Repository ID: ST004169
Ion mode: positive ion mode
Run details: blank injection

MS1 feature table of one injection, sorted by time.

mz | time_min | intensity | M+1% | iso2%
332.2057 | 5.87 | 1.1e4 | - | -
162.1123 | 5.90 | 2.9e4 | - | -
70.0658 | 5.90 | 1.6e4 | - | -
113.0599 | 5.90 | 9.0e3 | - | -
680.4789 | 5.94 | 1.6e4 | - | -
163.1328 | 5.94 | 1.6e4 | - | -
344.2273 | 5.94 | 1.2e4 | - | -
331.9880 | 5.97 | 2.6e4 | - | -
206.1022 | 5.97 | 1.9e4 | - | -
302.1957 | 5.97 | 1.4e4 | - | -
283.2819 | 5.97 | 1.1e4 | - | -
213.1481 | 5.97 | 8.6e3 | - | -
151.0752 | 5.97 | 7.6e3 | - | -
118.0824 | 6.00 | 3.3e4 | - | -
169.1698 | 6.00 | 3.2e4 | - | -
149.1284 | 6.00 | 2.5e4 | - | -
244.1540 | 6.00 | 1.6e4 | - | -
107.0607 | 6.00 | 1.3e4 | - | -
208.1331 | 6.00 | 1.3e4 | - | -
145.0719 | 6.00 | 9.6e3 | - | -
247.0961 | 6.03 | 2.6e4 | - | -
199.0963 | 6.03 | 1.0e4 | - | -
254.1593 | 6.03 | 9.8e3 | - | -
193.1434 | 6.06 | 1.5e4 | - | -
76.0399 | 6.06 | 1.2e4 | - | -
112.0396 | 6.06 | 1.1e4 | - | -
229.1989 | 6.06 | 1.1e4 | - | -
212.1052 | 6.10 | 2.5e4 | - | -
162.0760 | 6.10 | 1.6e4 | - | -
180.1381 | 6.10 | 1.2e4 | - | -
222.1484 | 6.10 | 1.2e4 | - | -
249.1230 | 6.10 | 9.5e3 | - | -
150.1277 | 6.13 | 2.0e4 | - | -
159.1572 | 6.13 | 1.4e4 | - | -
170.9971 | 6.13 | 1.1e4 | - | -
226.1799 | 6.16 | 2.0e4 | - | -
101.0601 | 6.16 | 1.7e4 | - | -
118.0654 | 6.20 | 2.9e4 | - | -
124.0524 | 6.20 | 1.7e4 | - | -
153.0770 | 6.20 | 1.3e4 | - | -
181.9934 | 6.20 | 1.2e4 | - | -
137.0589 | 6.20 | 1.2e4 | - | -
150.0774 | 6.20 | 1.1e4 | - | -
134.0964 | 6.20 | 9.9e3 | - | -
239.0886 | 6.20 | 9.5e3 | - | -
112.0621 | 6.23 | 2.8e4 | - | -
210.0409 | 6.23 | 1.4e4 | - | -
211.1327 | 6.23 | 1.3e4 | - | -
113.0348 | 6.23 | 1.1e4 | - | -
127.0947 | 6.27 | 1.7e4 | - | -
124.0525 | 6.27 | 1.5e4 | - | -
211.0104 | 6.27 | 1.2e4 | - | -
122.0602 | 6.30 | 1.2e4 | - | -
173.1000 | 6.30 | 1.0e4 | - | -
118.0828 | 6.33 | 3.3e4 | - | -
250.9872 | 6.33 | 1.6e4 | - | -
610.1831 | 6.33 | 1.4e4 | - | -
127.0738 | 6.33 | 1.4e4 | - | -
300.1799 | 6.33 | 1.4e4 | - | -
210.0872 | 6.33 | 1.2e4 | - | -
114.0552 | 6.36 | 1.4e4 | - | -
202.1437 | 6.36 | 1.3e4 | - | -
86.0718 | 6.36 | 1.2e4 | - | -
261.1594 | 6.36 | 1.0e4 | - | -
164.0917 | 6.36 | 1.0e4 | - | -
132.0768 | 6.36 | 9.3e3 | - | -
262.1644 | 6.36 | 8.9e3 | - | -
180.1243 | 6.36 | 8.8e3 | - | -
118.0908 | 6.40 | 3.2e4 | - | -
212.1046 | 6.40 | 2.7e4 | - | -
116.1436 | 6.40 | 1.9e4 | - | -
94.0455 | 6.40 | 1.4e4 | - | -
260.1489 | 6.43 | 1.6e4 | - | -
126.0744 | 6.43 | 1.3e4 | - | -
240.1435 | 6.43 | 1.3e4 | - | -
218.1384 | 6.46 | 1.2e4 | - | -
155.1541 | 6.46 | 1.2e4 | - | -
95.0859 | 6.46 | 1.0e4 | - | -
97.0652 | 6.46 | 9.5e3 | - | -
272.1849 | 6.46 | 8.2e3 | - | -
246.1334 | 6.49 | 1.8e4 | - | -
199.1075 | 6.49 | 1.2e4 | - | -
134.0924 | 6.52 | 1.7e4 | - | -
402.1162 | 6.52 | 1.7e4 | - | -
445.1640 | 6.56 | 2.5e4 | - | -
158.1369 | 6.56 | 1.7e4 | - | -
133.1005 | 6.56 | 1.7e4 | - | -
162.1123 | 6.56 | 1.4e4 | - | -
212.1093 | 6.56 | 1.1e4 | - | -
218.1021 | 6.56 | 1.0e4 | - | -
267.1586 | 6.56 | 9.8e3 | - | -
214.0986 | 6.59 | 4.3e4 | - | -
265.1767 | 6.59 | 2.0e4 | - | -
193.1698 | 6.59 | 1.5e4 | - | -
130.0742 | 6.59 | 1.4e4 | - | -
211.0104 | 6.59 | 1.3e4 | - | -
170.0923 | 6.59 | 1.2e4 | - | -
153.0770 | 6.59 | 1.1e4 | - | -
206.1398 | 6.63 | 1.8e4 | - | -
227.1750 | 6.63 | 1.8e4 | - | -
340.1643 | 6.63 | 1.7e4 | - | -
182.1175 | 6.63 | 1.3e4 | - | -
647.4585 | 6.63 | 1.0e4 | - | -
118.0821 | 6.66 | 3.2e4 | - | -
118.0654 | 6.66 | 2.8e4 | - | -
168.1131 | 6.66 | 1.8e4 | - | -
680.4783 | 6.66 | 1.5e4 | - | -
204.1229 | 6.66 | 1.3e4 | - | -
152.0997 | 6.66 | 1.2e4 | - | -
197.1171 | 6.66 | 1.1e4 | - | -
269.1003 | 6.66 | 1.0e4 | - | -
196.1079 | 6.66 | 9.9e3 | - | -
120.0657 | 6.69 | 4.3e4 | - | -
118.0908 | 6.69 | 3.4e4 | - | -
127.0948 | 6.69 | 1.2e4 | - | -
143.0395 | 6.73 | 1.6e4 | - | -
196.1179 | 6.73 | 1.2e4 | - | -
229.1990 | 6.73 | 1.0e4 | - | -
180.1382 | 6.76 | 1.3e4 | - | -
136.0505 | 6.76 | 1.2e4 | - | -
164.0918 | 6.76 | 1.1e4 | - | -
103.0506 | 6.76 | 9.8e3 | - | -
168.0766 | 6.76 | 9.4e3 | - | -
167.1008 | 6.76 | 9.1e3 | - | -
118.0824 | 6.79 | 2.9e4 | - | -
107.0608 | 6.82 | 1.5e4 | - | -
171.1014 | 6.82 | 1.3e4 | - | -
111.0807 | 6.82 | 1.2e4 | - | -
118.1228 | 6.85 | 7.0e4 | - | -
84.0579 | 6.85 | 2.7e4 | - | -
173.0920 | 6.85 | 1.4e4 | - | -
227.1752 | 6.85 | 1.3e4 | - | -
149.0841 | 6.85 | 1.3e4 | - | -
176.1393 | 6.85 | 1.2e4 | - | -
173.1001 | 6.85 | 1.2e4 | - | -
210.0873 | 6.85 | 1.2e4 | - | -
119.0605 | 6.85 | 1.1e4 | - | -
111.0168 | 6.88 | 2.3e4 | - | -
149.1284 | 6.88 | 2.3e4 | - | -
156.0402 | 6.88 | 1.7e4 | - | -
199.1076 | 6.88 | 1.6e4 | - | -
159.0763 | 6.88 | 1.3e4 | - | -
210.0410 | 6.88 | 1.2e4 | - | -
190.0499 | 6.88 | 1.2e4 | - | -
216.1592 | 6.88 | 1.2e4 | - | -
199.1328 | 6.88 | 1.1e4 | - | -
224.1853 | 6.88 | 1.0e4 | - | -
210.1001 | 6.88 | 1.0e4 | - | -
147.0846 | 6.88 | 8.8e3 | - | -
332.3227 | 6.91 | 1.5e4 | - | -
166.1225 | 6.91 | 1.3e4 | - | -
150.0773 | 6.91 | 8.1e3 | - | -
212.1643 | 6.95 | 1.4e4 | - | -
140.0705 | 6.95 | 1.3e4 | - | -
344.2273 | 6.95 | 1.1e4 | - | -
204.0110 | 6.95 | 1.0e4 | - | -
222.1489 | 6.95 | 8.5e3 | - | -
132.0768 | 6.98 | 6.2e4 | - | -
302.1957 | 6.98 | 1.6e4 | - | -
251.1850 | 6.98 | 1.4e4 | - | -
140.0454 | 6.98 | 1.4e4 | - | -
138.0298 | 7.02 | 3.5e4 | - | -
235.0802 | 7.02 | 2.2e4 | - | -
113.0349 | 7.02 | 1.1e4 | - | -
169.1223 | 7.02 | 1.1e4 | - | -
300.1801 | 7.02 | 9.8e3 | - | -
132.0808 | 7.05 | 1.5e4 | - | -
218.1385 | 7.05 | 1.3e4 | - | -
122.0989 | 7.05 | 9.7e3 | - | -
124.0410 | 7.09 | 2.6e4 | - | -
212.1276 | 7.09 | 1.2e4 | - | -
252.1438 | 7.09 | 1.1e4 | - | -
126.0775 | 7.12 | 1.1e4 | - | -
181.0395 | 7.12 | 9.9e3 | - | -
316.1751 | 7.12 | 9.7e3 | - | -
371.0287 | 7.15 | 1.9e4 | - | -
193.1699 | 7.15 | 1.5e4 | - | -
232.1541 | 7.15 | 1.2e4 | - | -
133.0993 | 7.19 | 2.3e4 | - | -
173.0921 | 7.19 | 1.1e4 | - | -
185.1171 | 7.19 | 8.4e3 | - | -
173.1001 | 7.22 | 1.1e4 | - | -
250.0506 | 7.25 | 4.7e4 | - | -
296.2580 | 7.25 | 1.5e4 | - | -
680.4792 | 7.25 | 1.3e4 | - | -
139.0696 | 7.25 | 1.1e4 | - | -
102.0747 | 7.25 | 9.4e3 | - | -
197.1282 | 7.25 | 9.1e3 | - | -
236.0725 | 7.28 | 1.4e4 | - | -
198.1125 | 7.28 | 1.0e4 | - | -
133.1012 | 7.28 | 8.7e3 | - | -
74.0607 | 7.32 | 7.2e4 | - | -
73.0403 | 7.32 | 1.6e4 | - | -
256.2631 | 7.32 | 1.2e4 | - | -
85.0847 | 7.32 | 1.1e4 | - | -
308.0906 | 7.35 | 1.9e4 | - | -
218.1022 | 7.35 | 1.2e4 | - | -
107.0706 | 7.35 | 1.0e4 | - | -
91.0547 | 7.39 | 1.1e4 | - | -
128.0649 | 7.39 | 9.3e3 | - | -
140.1181 | 7.42 | 2.0e4 | - | -
146.0923 | 7.42 | 1.4e4 | - | -
202.9634 | 7.42 | 1.3e4 | - | -
254.1597 | 7.42 | 1.2e4 | - | -
222.1488 | 7.42 | 1.1e4 | - | -
190.1435 | 7.45 | 1.2e4 | - | -
133.0760 | 7.45 | 9.3e3 | - | -
167.0927 | 7.48 | 1.3e4 | - | -
95.0860 | 7.48 | 1.2e4 | - | -
134.0964 | 7.52 | 1.2e4 | - | -
127.0750 | 7.52 | 1.2e4 | - | -
201.1232 | 7.55 | 2.9e4 | - | -
156.0402 | 7.55 | 1.6e4 | - | -
215.0941 | 7.55 | 1.5e4 | - | -
118.0654 | 7.58 | 3.0e4 | - | -
173.1648 | 7.58 | 1.5e4 | - | -
206.1397 | 7.58 | 1.4e4 | - | -
103.0506 | 7.58 | 1.1e4 | - | -
109.0652 | 7.58 | 1.1e4 | - | -
291.0682 | 7.58 | 1.1e4 | - | -
340.1643 | 7.58 | 1.0e4 | - | -
179.0637 | 7.58 | 1.0e4 | - | -
199.0965 | 7.58 | 8.6e3 | - | -
133.0986 | 7.61 | 1.9e4 | - | -
208.1331 | 7.61 | 1.1e4 | - | -
135.1168 | 7.61 | 9.0e3 | - | -
234.2378 | 7.64 | 1.2e4 | - | -
197.1172 | 7.64 | 9.9e3 | - | -
286.1647 | 7.68 | 1.3e4 | - | -
211.0105 | 7.68 | 1.2e4 | - | -
70.0658 | 7.68 | 1.1e4 | - | -
107.0607 | 7.68 | 1.0e4 | - | -
178.1225 | 7.71 | 7.4e4 | - | -
118.1228 | 7.71 | 6.8e4 | - | -
170.1595 | 7.71 | 1.7e4 | - | -
199.1075 | 7.71 | 1.2e4 | - | -
115.0756 | 7.71 | 1.1e4 | - | -
231.1237 | 7.71 | 9.0e3 | - | -
265.1768 | 7.75 | 2.8e4 | - | -
184.0732 | 7.75 | 1.5e4 | - | -
231.1432 | 7.75 | 1.4e4 | - | -
154.0722 | 7.75 | 1.3e4 | - | -
119.0857 | 7.75 | 1.3e4 | - | -
170.0923 | 7.75 | 8.7e3 | - | -
332.3225 | 7.78 | 2.0e4 | - | -
212.1055 | 7.78 | 1.9e4 | - | -
229.1464 | 7.78 | 1.3e4 | - | -
227.2115 | 7.78 | 1.3e4 | - | -
213.1481 | 7.78 | 9.9e3 | - | -
395.4103 | 7.78 | 8.8e3 | - | -
118.0695 | 7.81 | 1.4e4 | - | -
166.1226 | 7.81 | 7.9e3 | - | -
119.1181 | 7.85 | 2.2e4 | - | -
127.0948 | 7.85 | 9.8e3 | - | -
155.0474 | 7.88 | 1.6e4 | - | -
140.0705 | 7.88 | 1.5e4 | - | -
152.0998 | 7.88 | 1.4e4 | - | -
194.1288 | 7.88 | 1.2e4 | - | -
159.1571 | 7.88 | 1.0e4 | - | -
118.0821 | 7.92 | 2.9e4 | - | -
250.9875 | 7.92 | 1.6e4 | - | -
86.0718 | 7.92 | 1.5e4 | - | -
316.1751 | 7.92 | 1.2e4 | - | -
182.1539 | 7.92 | 1.2e4 | - | -
240.1436 | 7.92 | 1.1e4 | - | -
115.1232 | 7.95 | 6.1e4 | - | -
118.0655 | 7.95 | 3.1e4 | - | -
116.0821 | 7.95 | 2.8e4 | - | -
124.0411 | 7.95 | 2.8e4 | - | -
142.0974 | 7.95 | 1.9e4 | - | -
198.1124 | 7.95 | 1.5e4 | - | -
85.0402 | 7.95 | 1.5e4 | - | -
163.0996 | 7.95 | 1.2e4 | - | -
118.1900 | 7.95 | 8.6e3 | - | -
332.2061 | 7.95 | 8.4e3 | - | -
180.1382 | 7.98 | 1.3e4 | - | -
174.1488 | 7.98 | 1.3e4 | - | -
130.0975 | 7.98 | 1.2e4 | - | -
304.1749 | 7.98 | 1.1e4 | - | -
232.1540 | 7.98 | 9.3e3 | - | -
139.0614 | 8.01 | 6.3e4 | - | -
153.0770 | 8.01 | 1.1e4 | - | -
181.0395 | 8.01 | 1.1e4 | - | -
118.0910 | 8.04 | 3.1e4 | - | -
196.1178 | 8.04 | 1.5e4 | - | -
227.1751 | 8.04 | 1.3e4 | - | -
132.0808 | 8.04 | 1.1e4 | - | -
170.1594 | 8.07 | 1.6e4 | - | -
133.0980 | 8.07 | 1.5e4 | - | -
229.1989 | 8.07 | 1.5e4 | - | -
162.1124 | 8.07 | 1.4e4 | - | -
365.2062 | 8.07 | 1.3e4 | - | -
95.0860 | 8.07 | 1.2e4 | - | -
139.0753 | 8.11 | 2.9e4 | - | -
222.9498 | 8.11 | 1.0e4 | - | -
140.0454 | 8.11 | 9.7e3 | - | -
120.9724 | 8.11 | 8.2e3 | - | -
105.0662 | 8.14 | 7.7e4 | - | -
405.1990 | 8.14 | 2.3e4 | - | -
89.0602 | 8.14 | 1.5e4 | - | -
124.0970 | 8.14 | 1.2e4 | - | -
122.0602 | 8.18 | 1.3e4 | - | -
212.1643 | 8.18 | 1.2e4 | - | -
139.1117 | 8.18 | 1.2e4 | - | -
193.1699 | 8.18 | 1.1e4 | - | -
185.1171 | 8.18 | 1.1e4 | - | -
82.0141 | 8.18 | 9.2e3 | - | -
173.1648 | 8.21 | 1.4e4 | - | -
234.2376 | 8.21 | 1.4e4 | - | -
133.0761 | 8.21 | 1.3e4 | - | -
190.1436 | 8.21 | 1.2e4 | - | -
262.1645 | 8.21 | 1.2e4 | - | -
203.0814 | 8.21 | 1.2e4 | - | -
151.0810 | 8.24 | 2.0e4 | - | -
168.1131 | 8.24 | 1.1e4 | - | -
251.1538 | 8.24 | 1.1e4 | - | -
165.0910 | 8.24 | 1.1e4 | - | -
99.0809 | 8.24 | 1.1e4 | - | -
204.1228 | 8.24 | 9.4e3 | - | -
154.0494 | 8.24 | 9.3e3 | - | -
149.0840 | 8.28 | 5.6e4 | - | -
124.0412 | 8.28 | 3.5e4 | - | -
125.0822 | 8.28 | 1.5e4 | - | -
145.9854 | 8.28 | 8.9e3 | - | -
118.0830 | 8.31 | 2.4e4 | - | -
196.0127 | 8.31 | 2.0e4 | - | -
210.1003 | 8.31 | 1.6e4 | - | -
127.0744 | 8.31 | 1.3e4 | - | -
218.1385 | 8.31 | 1.2e4 | - | -
302.1957 | 8.31 | 1.1e4 | - | -
107.0607 | 8.31 | 1.1e4 | - | -
211.0103 | 8.31 | 1.1e4 | - | -
154.0974 | 8.31 | 1.1e4 | - | -
219.0891 | 8.31 | 9.1e3 | - | -
141.0508 | 8.35 | 3.4e4 | - | -
118.0908 | 8.35 | 2.5e4 | - | -
140.0705 | 8.35 | 1.4e4 | - | -
236.0726 | 8.35 | 1.2e4 | - | -
126.0744 | 8.35 | 1.2e4 | - | -
76.0399 | 8.35 | 1.1e4 | - | -
109.0651 | 8.35 | 9.9e3 | - | -
209.1536 | 8.35 | 8.6e3 | - | -
159.1128 | 8.37 | 1.7e4 | - | -
194.0051 | 8.37 | 1.7e4 | - | -
252.1438 | 8.37 | 1.1e4 | - | -
184.0733 | 8.41 | 1.5e4 | - | -
267.1586 | 8.41 | 1.2e4 | - | -
139.0947 | 8.41 | 1.1e4 | - | -
225.1344 | 8.41 | 1.0e4 | - | -
179.1177 | 8.41 | 8.8e3 | - | -
186.1600 | 8.41 | 8.7e3 | - | -
222.9499 | 8.44 | 1.3e4 | - | -
115.0756 | 8.44 | 1.3e4 | - | -
134.0964 | 8.44 | 1.2e4 | - | -
423.1822 | 8.44 | 1.2e4 | - | -
269.1006 | 8.44 | 8.7e3 | - | -
232.1540 | 8.44 | 8.7e3 | - | -
164.1280 | 8.44 | 8.4e3 | - | -
124.0525 | 8.47 | 1.9e4 | - | -
167.0927 | 8.47 | 1.2e4 | - | -
163.0327 | 8.47 | 1.0e4 | - | -
133.0992 | 8.51 | 1.7e4 | - | -
228.1229 | 8.51 | 1.4e4 | - | -
222.1486 | 8.51 | 1.3e4 | - | -
210.9297 | 8.51 | 1.2e4 | - | -
101.1159 | 8.51 | 8.1e3 | - | -
445.1641 | 8.54 | 1.2e4 | - | -
155.1541 | 8.54 | 1.0e4 | - | -
296.0997 | 8.54 | 1.0e4 | - | -
159.1572 | 8.54 | 9.7e3 | - | -
140.0566 | 8.54 | 7.6e3 | - | -
85.0766 | 8.58 | 1.7e4 | - | -
125.0822 | 8.58 | 1.5e4 | - | -
198.1124 | 8.58 | 1.4e4 | - | -
199.1075 | 8.58 | 1.1e4 | - | -
98.0605 | 8.58 | 1.1e4 | - | -
212.0327 | 8.58 | 8.1e3 | - | -
124.0413 | 8.61 | 3.7e4 | - | -
138.0297 | 8.61 | 3.3e4 | - | -
150.0512 | 8.61 | 2.1e4 | - | -
97.0652 | 8.61 | 1.4e4 | - | -
262.1644 | 8.61 | 1.1e4 | - | -
213.1481 | 8.61 | 1.1e4 | - | -
150.0774 | 8.61 | 1.1e4 | - | -
197.1170 | 8.61 | 1.1e4 | - | -
199.1327 | 8.61 | 1.0e4 | - | -
221.1260 | 8.61 | 8.1e3 | - | -
611.1840 | 8.61 | 7.9e3 | - | -
119.0852 | 8.64 | 1.4e4 | - | -
291.0682 | 8.64 | 1.2e4 | - | -
166.9801 | 8.64 | 1.2e4 | - | -
231.1237 | 8.64 | 8.8e3 | - | -
212.1041 | 8.68 | 1.4e4 | - | -
185.0919 | 8.68 | 1.2e4 | - | -
155.0475 | 8.68 | 1.2e4 | - | -
146.1651 | 8.71 | 4.0e4 | - | -
137.0590 | 8.71 | 1.1e4 | - | -
119.0605 | 8.71 | 1.1e4 | - | -
224.1279 | 8.71 | 8.2e3 | - | -
212.1054 | 8.74 | 1.7e4 | - | -
